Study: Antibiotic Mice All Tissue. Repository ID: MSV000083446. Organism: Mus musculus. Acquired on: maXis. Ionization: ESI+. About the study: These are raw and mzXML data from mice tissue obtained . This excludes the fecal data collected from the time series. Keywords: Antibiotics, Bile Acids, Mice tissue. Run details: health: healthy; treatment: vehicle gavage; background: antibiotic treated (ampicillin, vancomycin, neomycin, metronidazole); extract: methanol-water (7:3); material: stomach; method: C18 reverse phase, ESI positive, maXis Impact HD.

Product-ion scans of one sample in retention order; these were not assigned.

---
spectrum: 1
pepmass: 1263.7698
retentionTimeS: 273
mass_to_charge: [192.0713, 207.0731, 257.1713, 352.1086, 393.2353, 426.2769, 512.3006, 514.2426, 526.3206, 527.3351, 608.3410, 625.3738, 644.0177, 685.1927, 738.4051, 738.4548, 739.4755, 835.5178, 840.4827, 1035.6166, 1035.6943, 1036.6106, 1038.3104, 1175.1859, 1213.6013, 1248.4572, 1260.6356, 1263.7703]
rel: [58, 70, 53, 55, 57, 62, 53, 54, 67, 74, 126, 109, 72, 56, 93, 345, 147, 66, 82, 84, 56, 86, 61, 63, 67, 129, 54, 999]

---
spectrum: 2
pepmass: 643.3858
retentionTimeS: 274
mass_to_charge: [86.0966, 120.0844, 136.0750, 172.1105, 182.0898, 183.1469, 185.0941, 200.1047, 201.1213, 211.1501, 226.1555, 229.1560, 230.1615, 244.1251, 296.1672, 298.1806, 312.1954, 313.1907, 316.1902, 367.1951, 411.2677, 512.2969, 526.3301, 548.3209, 625.3661]
rel: [73, 47, 43, 48, 70, 53, 67, 105, 41, 94, 49, 999, 126, 42, 41, 63, 41, 121, 153, 40, 43, 42, 139, 56, 42]

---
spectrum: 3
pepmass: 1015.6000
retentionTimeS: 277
mass_to_charge: [319.2433, 337.2551, 462.2689, 463.2735, 464.2817, 480.2785, 481.2838, 482.2833, 498.2925, 499.2949, 516.2996, 517.2998]
rel: [50, 199, 999, 289, 149, 591, 135, 94, 434, 156, 196, 57]

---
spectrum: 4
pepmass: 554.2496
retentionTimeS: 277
mass_to_charge: [105.0505, 120.0729, 133.0644, 141.1223, 148.0052, 171.1097, 177.0541, 184.0736, 202.1252, 211.1329, 255.1300, 258.1330, 262.1541, 315.1576, 321.2010, 343.0759, 403.2431, 456.1051, 462.2833, 500.2163, 518.2231, 536.2469, 537.2416, 538.2607, 554.2468]
rel: [26, 29, 21, 21, 77, 18, 22, 110, 22, 27, 27, 18, 18, 18, 19, 18, 18, 24, 30, 36, 69, 133, 66, 44, 999]

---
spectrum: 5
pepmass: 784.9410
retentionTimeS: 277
mass_to_charge: [207.0648, 337.2491, 338.2671, 371.2192, 462.2658, 463.2253, 463.2739, 464.2729, 480.1965, 480.2831, 481.2809, 482.2725, 498.2903, 499.2905, 500.2923, 502.2715, 516.2311, 516.3021, 517.3022, 520.2786, 538.2855, 539.2889, 540.2853, 540.3212, 611.3589]
rel: [59, 76, 75, 48, 799, 43, 241, 106, 47, 533, 208, 53, 351, 153, 127, 83, 42, 320, 58, 54, 999, 269, 72, 40, 66]

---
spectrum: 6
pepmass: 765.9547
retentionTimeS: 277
mass_to_charge: [192.0669, 213.1656, 337.2532, 462.2697, 463.2697, 464.2775, 465.2800, 465.3031, 480.2805, 481.2844, 482.2731, 498.2938, 499.2940, 500.2877, 516.3013, 517.3109]
rel: [46, 42, 116, 999, 194, 176, 52, 55, 735, 173, 67, 631, 158, 74, 306, 84]

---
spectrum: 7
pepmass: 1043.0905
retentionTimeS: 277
mass_to_charge: [204.0950, 462.2676, 463.2727, 464.2788, 480.2823, 481.2786, 498.2905, 499.2905, 500.3037, 501.2987, 516.2453, 516.3008, 517.2963, 533.3223, 534.3283, 538.2811, 539.2925, 540.2961, 541.3030, 722.2201, 1013.5696, 1017.6178, 1031.5234, 1031.5985, 1032.5914, 1033.5636, 1033.6091, 1034.6030]
rel: [70, 418, 215, 64, 349, 140, 516, 120, 53, 76, 90, 654, 272, 254, 81, 342, 165, 67, 53, 53, 65, 63, 137, 999, 561, 108, 282, 142]

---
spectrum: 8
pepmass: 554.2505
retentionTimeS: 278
mass_to_charge: [84.0454, 104.1169, 111.0905, 124.9969, 147.9873, 148.0084, 173.1308, 176.1303, 184.0726, 285.1274, 295.1523, 323.0902, 358.1777, 413.1995, 413.2659, 500.2213, 501.2441, 518.1611, 518.2049, 520.2098, 520.2748, 536.2343, 537.2529, 538.2747, 554.2516]
rel: [24, 27, 22, 22, 21, 23, 27, 22, 46, 20, 21, 24, 27, 18, 52, 40, 36, 22, 42, 19, 22, 185, 67, 21, 999]

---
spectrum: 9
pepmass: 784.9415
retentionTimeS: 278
mass_to_charge: [337.2592, 338.2556, 339.2484, 413.2562, 462.2678, 463.2732, 464.2825, 480.2852, 481.2840, 482.2655, 498.2887, 499.2998, 516.2999, 517.2983, 520.2673, 538.2828, 539.2875, 540.2783, 540.3131]
rel: [71, 62, 57, 67, 705, 169, 87, 542, 134, 43, 358, 77, 182, 124, 96, 999, 333, 111, 60]

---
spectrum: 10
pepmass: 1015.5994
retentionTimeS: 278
mass_to_charge: [177.0601, 183.0650, 207.0419, 255.1585, 299.1806, 337.2507, 353.1815, 358.1786, 363.1980, 380.1933, 462.1930, 462.2705, 463.2772, 464.2715, 465.2812, 480.2888, 481.2717, 481.2932, 498.2914, 499.2818, 500.2829, 516.2968, 517.3067, 537.2640, 538.2989, 540.2461, 608.3248, 634.3345]
rel: [65, 54, 53, 60, 65, 219, 56, 57, 56, 51, 96, 999, 583, 228, 95, 446, 72, 108, 549, 130, 103, 249, 123, 64, 69, 56, 59, 54]

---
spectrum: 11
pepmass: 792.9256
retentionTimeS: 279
mass_to_charge: [126.0269, 177.0607, 211.1204, 226.1501, 247.1377, 258.1103, 319.2317, 337.2555, 462.1815, 462.2686, 463.2086, 463.2644, 464.2703, 465.2637, 480.2787, 481.2875, 482.2811, 498.2980, 498.3539, 499.2828, 516.1919, 516.3079, 517.3063, 521.2771, 533.3276, 538.2836, 539.2896, 540.3049]
rel: [81, 71, 54, 54, 55, 57, 53, 205, 83, 999, 53, 521, 128, 61, 489, 145, 121, 430, 66, 128, 54, 330, 159, 57, 54, 583, 65, 53]

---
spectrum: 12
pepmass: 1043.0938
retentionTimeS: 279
mass_to_charge: [145.0603, 385.2138, 411.2741, 462.2213, 462.2686, 463.2684, 480.2741, 481.2824, 498.2893, 499.2982, 500.2947, 516.2958, 517.3091, 529.2478, 533.3307, 535.3386, 538.2752, 539.2856, 1013.6172, 1014.6113, 1031.4907, 1031.5977, 1032.5975, 1033.4830, 1033.5919, 1033.6392, 1034.6073, 1037.5928]
rel: [65, 60, 57, 74, 301, 103, 365, 80, 566, 174, 89, 366, 164, 68, 242, 64, 271, 116, 64, 55, 54, 999, 479, 54, 161, 169, 102, 70]

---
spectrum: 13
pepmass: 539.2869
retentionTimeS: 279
mass_to_charge: [147.9767, 148.0048, 209.1375, 213.1637, 227.1403, 337.2548, 359.2349, 377.2437, 395.2590, 413.2645, 414.2751, 466.2482, 484.2491, 485.2551, 486.2358, 502.2638, 503.2633, 520.2718, 521.2697]
rel: [42, 999, 42, 43, 51, 106, 97, 48, 246, 271, 52, 46, 312, 138, 46, 221, 48, 117, 45]

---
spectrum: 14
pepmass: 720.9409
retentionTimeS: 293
mass_to_charge: [86.0987, 120.0814, 183.1507, 211.1443, 212.1435, 279.1693, 280.1753, 298.1525, 298.1819, 313.1913, 353.2020, 372.1969, 376.2286, 377.2247, 385.2435, 411.2587, 463.2591, 464.2698, 485.2679, 508.3180, 524.3324, 542.2779, 542.3035, 655.3879, 656.3968, 673.4041, 674.4065, 675.4112]
rel: [77, 67, 199, 425, 59, 97, 115, 71, 152, 130, 58, 55, 999, 170, 62, 66, 161, 57, 66, 74, 64, 60, 70, 215, 73, 312, 87, 71]

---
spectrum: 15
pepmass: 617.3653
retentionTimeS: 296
mass_to_charge: [86.0925, 157.1362, 166.0915, 173.1172, 177.0628, 183.1595, 185.1346, 193.0530, 211.1485, 230.1340, 252.1433, 256.1759, 275.1403, 285.1987, 293.2183, 308.1047, 313.1949, 375.2586, 376.2350, 377.2252, 414.2523, 426.2791, 459.3288, 471.2614, 539.3619, 540.0339, 569.3790, 615.3038]
rel: [460, 978, 384, 327, 578, 372, 790, 218, 854, 230, 215, 327, 381, 251, 236, 294, 548, 360, 999, 266, 239, 472, 218, 245, 300, 315, 242, 242]

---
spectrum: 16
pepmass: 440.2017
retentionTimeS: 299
mass_to_charge: [117.0391, 145.0262, 148.0592, 177.0555, 178.0618, 325.1107, 351.0728, 422.1591]
rel: [47, 231, 43, 999, 107, 83, 40, 53]

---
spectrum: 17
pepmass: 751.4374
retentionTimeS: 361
mass_to_charge: [437.2000, 438.1821, 438.2309, 439.2068]
rel: [999, 161, 152, 52]

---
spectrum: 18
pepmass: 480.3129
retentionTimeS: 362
mass_to_charge: [86.0920, 104.1038, 105.1117, 124.9917, 181.0221, 184.0709, 185.0848]
rel: [124, 564, 56, 144, 64, 999, 104]

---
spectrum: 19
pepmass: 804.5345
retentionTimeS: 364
mass_to_charge: [104.1052, 431.2170, 432.2192, 490.2920, 491.2947]
rel: [354, 503, 86, 999, 221]

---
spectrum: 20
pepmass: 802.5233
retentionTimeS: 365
mass_to_charge: [104.1039, 184.0699, 233.1644, 431.2145, 431.2601, 432.2156, 490.2895, 491.2937]
rel: [296, 53, 40, 464, 56, 101, 999, 205]

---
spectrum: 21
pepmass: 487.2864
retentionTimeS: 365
mass_to_charge: [104.1061, 146.9830, 216.0647, 254.9971, 282.2865, 285.2432, 351.9788, 429.2455, 431.2175, 432.2267]
rel: [539, 96, 132, 46, 52, 52, 47, 51, 999, 62]

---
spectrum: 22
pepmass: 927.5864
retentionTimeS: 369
mass_to_charge: [104.1071, 184.0755, 474.2531, 500.3075, 516.3005, 518.3217, 519.3232, 520.3116, 540.2905]
rel: [157, 249, 62, 63, 51, 999, 257, 73, 50]

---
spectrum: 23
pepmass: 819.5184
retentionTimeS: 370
mass_to_charge: [105.1075, 155.0308, 191.1886, 238.2496, 241.0647, 256.2674, 298.2444, 311.2584, 313.2699, 316.1884, 361.2561, 367.2102, 367.2368, 392.2003, 392.2684, 404.3889, 408.2794, 410.2760, 411.2259, 411.2639, 412.2826, 431.2152, 433.0986, 477.3390, 515.2599, 578.2975, 666.4583]
rel: [57, 58, 56, 189, 62, 223, 52, 75, 67, 59, 54, 60, 86, 56, 224, 48, 67, 999, 62, 237, 54, 51, 54, 79, 51, 50, 52]

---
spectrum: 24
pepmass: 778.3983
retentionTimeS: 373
mass_to_charge: [81.0360, 104.1073, 129.0993, 140.0701, 152.0735, 170.0820, 186.1401, 188.0936, 189.0812, 220.0321, 294.0808, 313.2732, 314.2784, 350.1429, 436.2879, 442.6938, 454.2881, 494.3265, 495.3081, 514.2873, 515.2994, 516.2986, 532.3043, 533.3070, 545.3304, 562.2814, 562.3175, 580.3163]
rel: [79, 334, 115, 97, 109, 121, 91, 77, 70, 213, 122, 962, 379, 95, 72, 68, 78, 130, 120, 262, 139, 111, 999, 420, 95, 84, 175, 95]

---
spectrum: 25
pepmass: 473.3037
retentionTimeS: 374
mass_to_charge: [86.0928, 104.1069, 415.2213, 416.2239, 417.2360]
rel: [46, 302, 999, 185, 233]

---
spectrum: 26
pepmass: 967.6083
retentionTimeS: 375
mass_to_charge: [86.0938, 104.1063, 105.1084, 184.0801, 415.2136, 452.3105, 453.3204, 457.1637, 457.2341, 474.2467, 474.2980, 475.3096, 476.3256, 494.3233, 516.3057, 517.3082, 518.3104, 559.3155, 967.6185]
rel: [61, 594, 64, 45, 41, 266, 68, 42, 70, 80, 562, 75, 96, 244, 999, 277, 107, 40, 117]

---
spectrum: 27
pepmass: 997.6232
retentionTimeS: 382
mass_to_charge: [184.0729, 480.3445, 482.3243, 520.3403, 521.3436]
rel: [613, 111, 118, 999, 290]

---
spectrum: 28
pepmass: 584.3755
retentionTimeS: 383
mass_to_charge: [93.0724, 104.1078, 125.0003, 159.1222, 184.0744, 185.0754, 240.1029, 584.3807]
rel: [44, 999, 163, 55, 677, 51, 75, 262]

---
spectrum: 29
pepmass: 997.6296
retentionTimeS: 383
mass_to_charge: [136.0743, 183.1418, 184.0732, 185.0768, 186.0801, 217.0749, 233.1699, 478.3019, 480.2949, 480.3502, 482.3203, 494.3174, 495.3202, 500.2879, 504.3049, 516.3187, 518.3051, 520.3409, 521.2855, 521.3404, 522.2531, 523.2747, 524.2450, 524.2977, 542.3335, 566.3310, 737.3921, 850.5004]
rel: [50, 83, 882, 80, 54, 53, 49, 93, 59, 144, 76, 56, 50, 42, 52, 48, 62, 999, 70, 265, 90, 48, 54, 72, 41, 43, 106, 81]

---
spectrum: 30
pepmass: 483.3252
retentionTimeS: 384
mass_to_charge: [86.0962, 98.9840, 104.1079, 125.0001, 181.0237, 184.0707, 185.0756]
rel: [72, 77, 373, 236, 45, 999, 99]

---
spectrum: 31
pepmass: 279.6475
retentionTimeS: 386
mass_to_charge: [86.0918, 104.1060, 112.9906, 124.9994, 131.0018, 136.9328, 149.0143, 154.9412, 162.9422, 163.0141, 172.9508, 180.9594, 184.0735, 185.0775, 190.9633, 192.9591, 198.9670, 208.0075, 210.9690, 216.9756, 228.9733, 240.0984, 258.0478]
rel: [47, 392, 170, 107, 86, 127, 97, 91, 89, 62, 92, 158, 999, 54, 87, 129, 216, 40, 69, 164, 72, 91, 51]

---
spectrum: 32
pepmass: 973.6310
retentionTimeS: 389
mass_to_charge: [104.1062, 184.0737, 520.3308, 521.3358, 522.3483]
rel: [111, 125, 999, 292, 71]

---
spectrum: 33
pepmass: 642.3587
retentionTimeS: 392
mass_to_charge: [95.0840, 106.0613, 122.0587, 134.0585, 140.0673, 151.0712, 152.0666, 153.0742, 170.0813, 188.0899, 189.0892, 206.1024, 216.0609, 220.0337, 276.0659, 294.0790, 324.0798, 339.2944, 340.2812, 341.2976, 462.2746, 540.2811, 540.3162, 541.2998, 558.3130, 559.3080, 606.3399, 624.3461]
rel: [52, 102, 133, 141, 136, 51, 228, 83, 156, 810, 155, 127, 59, 112, 60, 158, 67, 999, 377, 80, 55, 91, 130, 85, 397, 195, 71, 67]

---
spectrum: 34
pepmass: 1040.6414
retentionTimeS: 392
mass_to_charge: [104.1101, 462.2890, 463.2895, 464.2042, 466.2392, 466.3228, 467.3228, 468.3404, 469.2908, 469.3522, 470.3841, 494.3179, 520.3436, 521.2985, 521.3331, 522.3352, 530.3193, 542.2896, 542.3483, 570.3375]
rel: [92, 223, 275, 53, 44, 339, 92, 999, 65, 211, 60, 48, 311, 49, 120, 43, 78, 76, 55, 42]

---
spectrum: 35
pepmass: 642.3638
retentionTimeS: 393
mass_to_charge: [80.0431, 95.0533, 122.0640, 124.9397, 128.0739, 134.0426, 140.0576, 152.0741, 170.0822, 177.0594, 188.0970, 206.1061, 207.1060, 220.0348, 247.0534, 276.0717, 294.0793, 296.0482, 313.2713, 339.2913, 340.2953, 341.3055, 342.2748, 540.3109, 558.3142, 559.3362]
rel: [42, 43, 128, 44, 58, 69, 66, 249, 74, 40, 480, 224, 45, 165, 41, 46, 159, 58, 61, 999, 420, 92, 46, 117, 143, 91]

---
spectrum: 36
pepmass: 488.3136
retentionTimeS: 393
mass_to_charge: [86.0951, 104.1020, 146.9777, 184.0720, 330.3196, 429.2496, 430.2464, 431.2570, 432.2372]
rel: [202, 619, 154, 85, 42, 999, 282, 191, 70]

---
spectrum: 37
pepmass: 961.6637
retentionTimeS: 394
mass_to_charge: [104.1068, 184.0726, 185.0752, 313.2735, 436.2814, 454.2897, 466.3275, 467.3307, 468.3400, 496.3377, 497.3409, 498.3442, 506.3605, 518.3233, 961.6608]
rel: [66, 757, 45, 84, 42, 183, 999, 284, 95, 957, 253, 55, 41, 51, 280]

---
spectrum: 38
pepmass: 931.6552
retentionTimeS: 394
mass_to_charge: [104.1048, 184.0696, 313.2650, 433.2305, 454.2839, 466.3244, 467.3253, 468.3410, 476.2714, 477.2777, 478.3258, 480.3443, 496.3200]
rel: [47, 64, 42, 143, 69, 999, 201, 57, 576, 221, 100, 56, 66]

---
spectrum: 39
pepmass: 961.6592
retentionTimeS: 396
mass_to_charge: [104.1070, 184.0726, 216.0658, 313.2751, 314.2794, 393.2465, 436.2846, 437.2889, 454.2962, 455.3006, 456.3022, 466.3402, 496.3432, 506.3566, 507.3619, 508.3559]
rel: [67, 180, 65, 506, 94, 56, 225, 63, 999, 243, 64, 116, 136, 148, 60, 49]

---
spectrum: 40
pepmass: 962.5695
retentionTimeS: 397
mass_to_charge: [104.1046, 110.0753, 184.0702, 216.0624, 243.1041, 282.2812, 313.2059, 313.2729, 314.2810, 315.2788, 393.2416, 436.2788, 437.2872, 450.3009, 454.2303, 454.2904, 455.2945, 456.2997, 466.3334, 496.3467, 504.3357, 505.3483, 506.3592, 507.3437, 508.3313, 518.3284, 592.3412]
rel: [46, 43, 100, 135, 40, 82, 46, 605, 90, 43, 91, 319, 93, 53, 57, 999, 199, 44, 94, 61, 56, 84, 131, 43, 67, 52, 58]

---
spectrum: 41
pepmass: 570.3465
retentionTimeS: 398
mass_to_charge: [95.0613, 99.0274, 104.1067, 107.0893, 122.0624, 124.9980, 140.0723, 155.0088, 158.0811, 159.1371, 173.0198, 176.0907, 177.0950, 184.0733, 185.0751, 202.0427, 216.0581, 220.0339, 221.2213, 239.2331, 267.2857, 276.0766, 277.0698, 310.0833, 313.2766, 337.2623, 516.2631, 516.3086]
rel: [49, 49, 194, 55, 272, 43, 206, 341, 544, 55, 74, 251, 42, 999, 120, 57, 47, 93, 47, 86, 53, 93, 45, 49, 500, 45, 76, 77]

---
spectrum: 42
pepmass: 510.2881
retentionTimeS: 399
mass_to_charge: [79.0533, 81.0682, 95.0835, 98.9824, 104.1075, 107.0875, 109.1019, 119.0891, 121.1051, 123.1138, 133.0989, 135.1154, 136.1163, 149.1297, 153.1260, 155.0094, 156.0072, 173.0195, 184.0727, 189.1639, 198.0952, 203.1846, 263.2358, 313.2768, 337.2736, 338.2272, 338.2793]
rel: [78, 72, 93, 312, 45, 46, 121, 57, 72, 46, 50, 75, 40, 103, 47, 320, 42, 72, 430, 75, 56, 46, 61, 70, 999, 60, 313]

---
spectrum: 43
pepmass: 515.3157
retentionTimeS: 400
mass_to_charge: [104.1064, 146.9810, 313.2703, 459.2460, 460.2522, 478.3265]
rel: [548, 75, 89, 999, 44, 67]

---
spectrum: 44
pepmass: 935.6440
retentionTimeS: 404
mass_to_charge: [104.1062, 184.0737, 496.3385, 497.3447]
rel: [104, 183, 999, 320]

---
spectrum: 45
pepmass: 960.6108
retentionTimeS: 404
mass_to_charge: [184.0730, 339.2884, 340.2924, 462.2968, 463.3008, 480.3073, 481.3105, 482.3153, 522.3544]
rel: [64, 336, 76, 194, 59, 999, 278, 63, 83]

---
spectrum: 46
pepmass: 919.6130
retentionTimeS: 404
mass_to_charge: [284.2946, 339.2887, 340.2918, 419.2503, 420.2822, 438.2969, 439.2997, 440.3127, 462.2976, 463.2986, 480.3076, 481.3108, 482.3159]
rel: [47, 521, 157, 65, 64, 519, 153, 114, 223, 71, 999, 284, 67]

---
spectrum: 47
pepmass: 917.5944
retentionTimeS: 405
mass_to_charge: [339.2875, 340.2909, 419.2533, 438.2958, 439.2994, 462.2959, 463.2997, 480.3062, 481.3096, 482.3152]
rel: [396, 90, 43, 491, 110, 206, 53, 999, 245, 50]

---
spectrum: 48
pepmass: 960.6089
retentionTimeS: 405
mass_to_charge: [184.0720, 339.2879, 340.2917, 419.2513, 438.2973, 462.2948, 463.3007, 480.3064, 481.3098, 522.3524, 523.3557, 524.3625]
rel: [787, 354, 88, 45, 88, 195, 54, 999, 258, 782, 213, 48]

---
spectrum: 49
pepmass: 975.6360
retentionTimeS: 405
mass_to_charge: [104.1070, 184.0730, 496.3381, 497.3440, 498.3476]
rel: [44, 125, 999, 298, 50]

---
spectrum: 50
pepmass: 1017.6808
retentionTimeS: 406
mass_to_charge: [104.0643, 104.1094, 136.0756, 183.9923, 184.0727, 185.0721, 186.0886, 201.0804, 438.2457, 438.2886, 439.2895, 496.1214, 496.3346, 497.2551, 497.3416, 498.3246, 498.3727, 520.3169, 520.3828, 521.3489, 522.3526, 523.3539, 524.3563, 540.3387, 625.4619, 626.4793]
rel: [46, 185, 42, 51, 999, 135, 47, 42, 71, 142, 87, 56, 938, 48, 275, 61, 69, 87, 48, 48, 956, 268, 68, 108, 56, 45]

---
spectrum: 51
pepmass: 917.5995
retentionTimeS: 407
mass_to_charge: [216.0623, 266.2780, 284.2823, 339.2886, 340.2902, 419.2566, 420.2855, 438.2975, 439.2980, 462.2957, 463.2966, 480.3100, 481.3130, 482.3260]
rel: [52, 49, 56, 619, 137, 77, 72, 652, 163, 216, 56, 999, 316, 93]
